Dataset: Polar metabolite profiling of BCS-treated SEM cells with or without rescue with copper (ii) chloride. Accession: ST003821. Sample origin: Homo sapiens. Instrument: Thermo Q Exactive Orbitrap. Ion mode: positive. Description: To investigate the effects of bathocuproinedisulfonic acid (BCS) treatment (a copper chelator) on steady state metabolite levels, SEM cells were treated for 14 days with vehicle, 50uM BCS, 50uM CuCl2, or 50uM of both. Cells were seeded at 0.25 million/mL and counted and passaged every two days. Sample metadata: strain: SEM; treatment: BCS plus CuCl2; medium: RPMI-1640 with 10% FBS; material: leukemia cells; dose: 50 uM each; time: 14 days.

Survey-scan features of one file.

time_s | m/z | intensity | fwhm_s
651 | 447.066 | 8.2e4 | 9
651 | 89.115 | 7.3e4 | 101
651 | 142.948 | 7.0e4 | 11
651 | 500.023 | 6.2e4 | 8
652 | 389.129 | 1.1e5 | 11
652 | 192.987 | 7.8e4 | 11
654 | 171.005 | 2.1e5 | 12
654 | 276.155 | 1.4e5 | 12
655 | 205.082 | 1.9e5 | 14
655 | 340.086 | 6.6e4 | 20
658 | 252.993 | 5.7e5 | 9
658 | 278.087 | 1.5e5 | 18
658 | 318.092 | 9.5e4 | 11
658 | 165.051 | 7.4e4 | 13
658 | 433.094 | 6.7e4 | 14
660 | 249.060 | 4.3e5 | 9
660 | 273.037 | 4.1e5 | 12
660 | 181.008 | 3.3e5 | 12
660 | 260.076 | 3.0e5 | 38
660 | 271.042 | 2.0e5 | 11
660 | 313.029 | 1.5e5 | 12
660 | 204.050 | 1.5e5 | 9
660 | 482.996 | 1.5e5 | 9
660 | 268.967 | 1.1e5 | 11
660 | 329.097 | 8.5e4 | 8
660 | 259.045 | 8.4e4 | 14
660 | 307.076 | 7.1e4 | 26
660 | 200.041 | 6.8e4 | 8
660 | 194.066 | 6.6e4 | 11
661 | 276.071 | 2.4e5 | 19
661 | 336.023 | 2.3e5 | 21
661 | 231.061 | 2.2e5 | 10
661 | 246.985 | 2.1e5 | 10
661 | 319.063 | 2.0e5 | 35
661 | 219.050 | 1.8e5 | 10
661 | 335.058 | 1.4e5 | 9
661 | 275.040 | 1.4e5 | 10
661 | 224.076 | 1.2e5 | 16
661 | 203.055 | 1.1e5 | 26
661 | 140.034 | 1.0e5 | 88
661 | 338.034 | 7.3e4 | 13
661 | 408.005 | 7.3e4 | 8
661 | 201.051 | 7.0e4 | 29
661 | 330.028 | 6.3e4 | 9
663 | 228.050 | 7.3e5 | 10
663 | 136.062 | 6.8e5 | 11
663 | 210.061 | 5.9e5 | 10
663 | 274.056 | 2.2e5 | 10
663 | 431.101 | 1.9e5 | 21
663 | 611.021 | 1.1e5 | 10
663 | 330.102 | 8.3e4 | 10
663 | 282.082 | 7.4e4 | 39
664 | 589.042 | 4.4e5 | 12
664 | 291.082 | 3.7e5 | 21
664 | 226.056 | 3.0e5 | 10
664 | 426.990 | 1.0e5 | 16
664 | 139.087 | 1.0e5 | 24
664 | 185.044 | 7.1e4 | 19
664 | 168.069 | 6.3e4 | 65
666 | 737.990 | 8.4e5 | 13
666 | 759.968 | 2.4e5 | 12
666 | 753.963 | 1.1e5 | 9
667 | 191.066 | 2.1e5 | 16
667 | 567.059 | 2.1e5 | 10
667 | 97.029 | 1.3e5 | 10
667 | 313.175 | 7.5e4 | 92
667 | 169.097 | 7.3e4 | 35
667 | 330.008 | 7.1e4 | 488
667 | 288.071 | 7.0e4 | 10
667 | 279.070 | 6.2e4 | 13
669 | 139.018 | 1.6e5 | 29
669 | 912.000 | 1.2e5 | 10
669 | 180.050 | 9.6e4 | 15
669 | 457.303 | 8.4e4 | 45
669 | 553.949 | 7.7e4 | 32
669 | 258.662 | 6.5e4 | 10
670 | 560.922 | 4.2e5 | 18
670 | 547.000 | 3.5e5 | 13
670 | 627.945 | 2.1e5 | 24
670 | 545.951 | 1.6e5 | 13
670 | 97.991 | 1.4e5 | 19
670 | 283.078 | 1.0e5 | 173
670 | 260.197 | 9.2e4 | 12
670 | 184.082 | 8.3e4 | 12
670 | 314.146 | 7.7e4 | 60
670 | 97.027 | 7.3e4 | 12
670 | 410.025 | 6.7e4 | 10
670 | 525.029 | 6.5e4 | 13
670 | 112.967 | 6.2e4 | 15
672 | 567.967 | 2.3e5 | 21
672 | 601.951 | 2.3e5 | 15
672 | 586.974 | 1.2e5 | 16
672 | 563.920 | 1.0e5 | 10
672 | 153.993 | 9.0e4 | 23
672 | 369.099 | 7.8e4 | 9
672 | 611.972 | 7.3e4 | 13
672 | 429.038 | 6.8e4 | 27
672 | 261.242 | 6.7e4 | 53
672 | 537.166 | 6.4e4 | 30
673 | 194.085 | 1.3e5 | 27
673 | 746.095 | 1.2e5 | 10
673 | 130.123 | 1.2e5 | 180
673 | 190.050 | 1.2e5 | 501
675 | 551.954 | 4.7e5 | 24
675 | 348.069 | 3.4e5 | 26
675 | 243.026 | 2.4e5 | 9
675 | 247.056 | 1.3e5 | 14
675 | 280.066 | 8.6e4 | 26
675 | 281.099 | 8.5e4 | 42
675 | 561.923 | 7.2e4 | 15
675 | 567.927 | 6.7e4 | 18
676 | 303.047 | 2.7e5 | 12
676 | 365.081 | 1.6e5 | 33
676 | 706.010 | 1.3e5 | 9
676 | 294.082 | 1.2e5 | 33
676 | 88.039 | 1.1e5 | 14
676 | 364.064 | 1.0e5 | 12
676 | 538.084 | 7.8e4 | 8
676 | 116.034 | 6.3e4 | 12
678 | 159.040 | 2.7e5 | 11
678 | 312.092 | 1.5e5 | 14
679 | 258.061 | 2.9e5 | 12
679 | 215.007 | 9.3e4 | 9
679 | 589.951 | 7.7e4 | 26
679 | 261.037 | 6.3e4 | 9
681 | 317.047 | 2.8e5 | 14
682 | 259.045 | 6.4e4 | 12
684 | 362.118 | 1.8e5 | 12
684 | 319.113 | 1.2e5 | 11
684 | 287.037 | 8.6e4 | 11
684 | 286.249 | 7.1e4 | 112
685 | 375.113 | 2.5e5 | 11
685 | 248.077 | 2.2e5 | 11
685 | 744.079 | 1.1e5 | 11
685 | 245.027 | 7.5e4 | 11
685 | 155.082 | 6.7e4 | 35
687 | 365.067 | 2.2e5 | 12
687 | 360.113 | 1.9e5 | 12
687 | 307.065 | 1.2e5 | 12
687 | 284.098 | 7.6e4 | 47
687 | 172.061 | 7.0e4 | 11
687 | 381.041 | 6.8e4 | 8
688 | 252.992 | 1.5e5 | 27
690 | 343.053 | 4.6e5 | 11
690 | 363.150 | 2.4e5 | 11
690 | 350.155 | 1.9e5 | 12
690 | 631.167 | 1.1e5 | 8
690 | 287.087 | 8.5e4 | 8
690 | 140.995 | 6.4e4 | 12
691 | 181.008 | 2.0e5 | 26
691 | 206.055 | 6.6e4 | 36
691 | 208.982 | 6.6e4 | 14
693 | 484.276 | 2.1e5 | 15
693 | 288.071 | 1.2e5 | 14
693 | 187.000 | 1.2e5 | 15
693 | 263.087 | 8.3e4 | 14
694 | 404.024 | 1.6e5 | 17
694 | 290.145 | 1.0e5 | 14
696 | 175.181 | 1.8e5 | 44
699 | 146.165 | 3.5e5 | 38
699 | 175.144 | 2.6e5 | 14
701 | 340.079 | 1.1e5 | 9
702 | 391.960 | 6.7e4 | 29
705 | 258.061 | 1.6e5 | 12
705 | 156.949 | 8.8e4 | 20
705 | 364.098 | 7.3e4 | 11
707 | 746.095 | 2.1e5 | 12
707 | 254.996 | 8.1e4 | 18
708 | 207.109 | 9.0e4 | 17
710 | 117.114 | 2.1e5 | 18
710 | 213.036 | 1.4e5 | 12
710 | 236.052 | 1.1e5 | 14
710 | 197.023 | 9.9e4 | 9
710 | 125.038 | 8.8e4 | 15
710 | 336.926 | 7.0e4 | 12
710 | 230.971 | 6.5e4 | 9
711 | 123.040 | 5.8e5 | 15
711 | 195.025 | 5.5e5 | 12
711 | 164.067 | 3.5e5 | 20
711 | 141.051 | 2.7e5 | 20
711 | 228.975 | 1.9e5 | 12
711 | 156.991 | 1.8e5 | 12
711 | 217.046 | 1.5e5 | 11
711 | 115.964 | 1.0e5 | 14
711 | 82.014 | 8.3e4 | 15
711 | 212.056 | 7.4e4 | 12
711 | 270.002 | 7.2e4 | 9
711 | 158.986 | 6.7e4 | 11
711 | 211.003 | 6.3e4 | 12
713 | 276.071 | 1.7e5 | 11
713 | 264.071 | 1.6e5 | 15
713 | 265.976 | 9.2e4 | 12
713 | 164.103 | 7.7e4 | 26
714 | 170.093 | 4.4e5 | 150
714 | 613.155 | 2.9e5 | 12
714 | 310.086 | 2.8e5 | 14
714 | 675.080 | 2.1e5 | 12
714 | 134.967 | 1.0e5 | 20
714 | 281.026 | 9.5e4 | 14
714 | 616.158 | 6.8e4 | 12
716 | 277.103 | 3.0e5 | 11
716 | 210.061 | 1.8e5 | 11
716 | 590.088 | 1.5e5 | 12
716 | 641.147 | 1.4e5 | 11
716 | 193.034 | 6.6e4 | 9
717 | 203.150 | 7.4e5 | 17
717 | 215.016 | 5.0e5 | 9
717 | 259.093 | 8.7e4 | 8
717 | 230.990 | 6.4e4 | 6
719 | 454.096 | 1.9e5 | 11
719 | 388.086 | 6.4e4 | 23
720 | 322.076 | 3.2e5 | 11
720 | 248.077 | 9.6e4 | 14
722 | 263.087 | 6.4e5 | 14
722 | 164.921 | 1.3e5 | 12
722 | 285.069 | 7.9e4 | 9
722 | 278.087 | 7.4e4 | 20
723 | 142.939 | 2.7e5 | 9
723 | 245.077 | 2.7e5 | 11
723 | 262.888 | 9.7e4 | 8
725 | 249.072 | 3.0e5 | 11
725 | 201.040 | 9.5e4 | 12
725 | 271.054 | 6.8e4 | 9
726 | 215.081 | 2.9e5 | 8
726 | 280.066 | 1.5e5 | 15
726 | 621.934 | 1.1e5 | 9
728 | 566.923 | 6.3e4 | 14
729 | 506.959 | 3.1e5 | 33
729 | 563.946 | 1.2e5 | 15
729 | 528.941 | 1.1e5 | 14
729 | 569.952 | 8.2e4 | 18
729 | 529.928 | 6.3e4 | 14
731 | 547.972 | 6.8e5 | 15
731 | 524.956 | 5.0e5 | 15
731 | 523.971 | 3.7e5 | 30
731 | 289.980 | 1.2e5 | 18
731 | 565.979 | 1.1e5 | 14
731 | 578.923 | 7.8e4 | 18
731 | 561.966 | 7.4e4 | 17
731 | 97.029 | 7.4e4 | 14
731 | 546.938 | 7.2e4 | 20
731 | 522.933 | 6.8e4 | 17
732 | 444.030 | 2.8e5 | 26
732 | 175.181 | 2.0e5 | 62
732 | 698.966 | 1.2e5 | 12
732 | 990.911 | 7.5e4 | 9
732 | 305.061 | 6.4e4 | 8
734 | 528.925 | 1.7e5 | 21
735 | 297.056 | 1.9e5 | 17
735 | 256.030 | 1.6e5 | 17
735 | 274.041 | 1.4e5 | 15
735 | 236.998 | 1.3e5 | 17
735 | 230.990 | 1.0e5 | 15
737 | 310.008 | 1.9e5 | 12
737 | 292.982 | 1.3e5 | 11
737 | 176.995 | 9.8e4 | 12
737 | 294.082 | 9.7e4 | 18
737 | 314.964 | 8.1e4 | 12
742 | 362.984 | 1.0e5 | 20
742 | 411.013 | 6.6e4 | 9
743 | 389.032 | 4.0e5 | 12
743 | 384.076 | 3.6e5 | 14
743 | 606.084 | 1.9e5 | 11
743 | 341.002 | 1.8e5 | 20
743 | 405.006 | 7.0e4 | 15
745 | 322.992 | 3.1e5 | 18
748 | 243.965 | 1.9e5 | 17
748 | 522.987 | 7.2e4 | 15
749 | 527.941 | 1.7e5 | 18
749 | 546.988 | 8.8e4 | 15
749 | 543.959 | 6.4e4 | 17
751 | 112.051 | 8.5e4 | 38
751 | 241.034 | 8.2e4 | 12
751 | 258.061 | 7.1e4 | 12
751 | 536.914 | 6.6e4 | 18
751 | 564.996 | 6.3e4 | 15
752 | 618.194 | 1.3e5 | 11
752 | 507.961 | 1.2e5 | 18
752 | 263.016 | 7.5e4 | 12
755 | 617.818 | 1.2e5 | 98
757 | 706.078 | 1.0e5 | 26
757 | 179.035 | 7.0e4 | 40
758 | 189.160 | 5.3e5 | 17
758 | 328.074 | 4.5e5 | 11
758 | 306.093 | 3.6e5 | 11
758 | 344.048 | 1.3e5 | 11
758 | 706.221 | 1.1e5 | 26
758 | 263.087 | 8.6e4 | 12
766 | 279.011 | 4.2e5 | 12
766 | 424.101 | 2.1e5 | 11
766 | 257.029 | 1.8e5 | 11
766 | 547.080 | 9.0e4 | 17
766 | 294.984 | 6.6e4 | 11
766 | 211.024 | 6.3e4 | 9
769 | 370.251 | 7.3e4 | 18
771 | 115.087 | 2.1e5 | 21
774 | 254.996 | 6.0e5 | 21
775 | 369.248 | 3.5e5 | 20
778 | 272.022 | 8.0e4 | 23
778 | 300.053 | 8.0e4 | 20
781 | 405.026 | 1.8e5 | 12
783 | 400.070 | 1.5e5 | 14
784 | 618.069 | 1.6e5 | 72
784 | 565.973 | 1.2e5 | 18
786 | 617.943 | 1.8e5 | 35
786 | 705.935 | 7.5e4 | 90
786 | 581.002 | 6.6e4 | 17
787 | 545.967 | 2.7e5 | 17
787 | 585.958 | 1.3e5 | 20
787 | 562.991 | 8.4e4 | 17
787 | 561.942 | 7.3e4 | 18
789 | 563.975 | 7.7e5 | 15
789 | 144.102 | 5.0e5 | 23
789 | 598.067 | 2.0e5 | 11
789 | 603.023 | 1.2e5 | 11
789 | 586.992 | 1.0e5 | 20
789 | 567.946 | 8.2e4 | 15
789 | 605.004 | 6.8e4 | 12
790 | 405.008 | 2.2e5 | 12
790 | 545.982 | 1.4e5 | 14
793 | 710.073 | 2.8e5 | 122
793 | 152.057 | 1.6e5 | 58
793 | 830.587 | 1.1e5 | 14
793 | 618.319 | 1.0e5 | 32
793 | 243.158 | 8.4e4 | 20
795 | 710.502 | 1.0e5 | 29
801 | 279.011 | 4.4e5 | 12
801 | 257.029 | 1.1e5 | 12
801 | 274.056 | 7.7e4 | 11
801 | 239.019 | 6.4e4 | 11
804 | 621.690 | 8.9e4 | 73
804 | 706.364 | 7.3e4 | 84
815 | 712.072 | 8.1e4 | 81
816 | 988.583 | 1.6e5 | 24
816 | 933.941 | 1.1e5 | 11
818 | 988.463 | 1.9e5 | 12
818 | 933.719 | 1.2e5 | 6
818 | 933.776 | 1.0e5 | 20
818 | 400.886 | 7.0e4 | 63
819 | 933.830 | 6.3e4 | 11
821 | 988.758 | 1.5e5 | 26
821 | 621.062 | 1.2e5 | 12
821 | 322.909 | 7.1e4 | 44
822 | 988.700 | 2.9e5 | 9
824 | 164.085 | 3.0e5 | 120
824 | 988.877 | 1.4e5 | 11
824 | 988.408 | 1.2e5 | 23
824 | 933.665 | 9.4e4 | 18
826 | 988.641 | 2.2e5 | 14
826 | 988.818 | 1.5e5 | 15
832 | 164.091 | 1.6e5 | 120
832 | 216.632 | 9.6e4 | 15
833 | 118.079 | 7.8e5 | 117
833 | 388.021 | 1.6e5 | 15
833 | 988.523 | 1.6e5 | 30
833 | 422.035 | 1.2e5 | 12
833 | 434.333 | 1.1e5 | 514
833 | 407.053 | 9.4e4 | 14
833 | 400.052 | 9.2e4 | 9
833 | 401.048 | 8.9e4 | 9
833 | 464.003 | 8.7e4 | 12
835 | 555.144 | 7.2e5 | 11
835 | 276.071 | 6.3e5 | 11
835 | 366.039 | 6.2e5 | 14
835 | 246.181 | 5.0e5 | 17
835 | 286.055 | 4.3e5 | 11
835 | 212.055 | 3.8e5 | 11
835 | 380.128 | 3.1e5 | 9
835 | 687.105 | 1.8e5 | 11
835 | 385.071 | 1.8e5 | 14
835 | 710.358 | 1.7e5 | 9
835 | 468.181 | 1.7e5 | 8
835 | 714.387 | 1.5e5 | 12
835 | 425.139 | 1.5e5 | 9
835 | 660.170 | 1.4e5 | 6
835 | 681.094 | 1.4e5 | 6
835 | 621.565 | 1.3e5 | 33
835 | 492.182 | 1.2e5 | 9
835 | 240.050 | 1.1e5 | 11
835 | 73.902 | 1.1e5 | 6
835 | 84.081 | 1.0e5 | 23
835 | 84.044 | 9.7e4 | 17
835 | 253.180 | 6.4e4 | 278
836 | 367.133 | 7.2e5 | 11
836 | 476.195 | 5.1e5 | 11
836 | 194.045 | 5.1e5 | 11
836 | 258.060 | 3.6e5 | 11
836 | 709.786 | 2.2e5 | 21
836 | 250.051 | 1.8e5 | 33
836 | 621.314 | 1.5e5 | 14
836 | 382.014 | 1.3e5 | 14
836 | 154.130 | 1.2e5 | 21
836 | 176.034 | 8.8e4 | 9
836 | 166.050 | 7.2e4 | 9
838 | 154.124 | 5.1e5 | 18
838 | 709.643 | 1.4e5 | 8
838 | 712.358 | 1.4e5 | 30
838 | 714.471 | 1.3e5 | 20
838 | 366.213 | 1.2e5 | 14
838 | 155.133 | 6.3e4 | 8
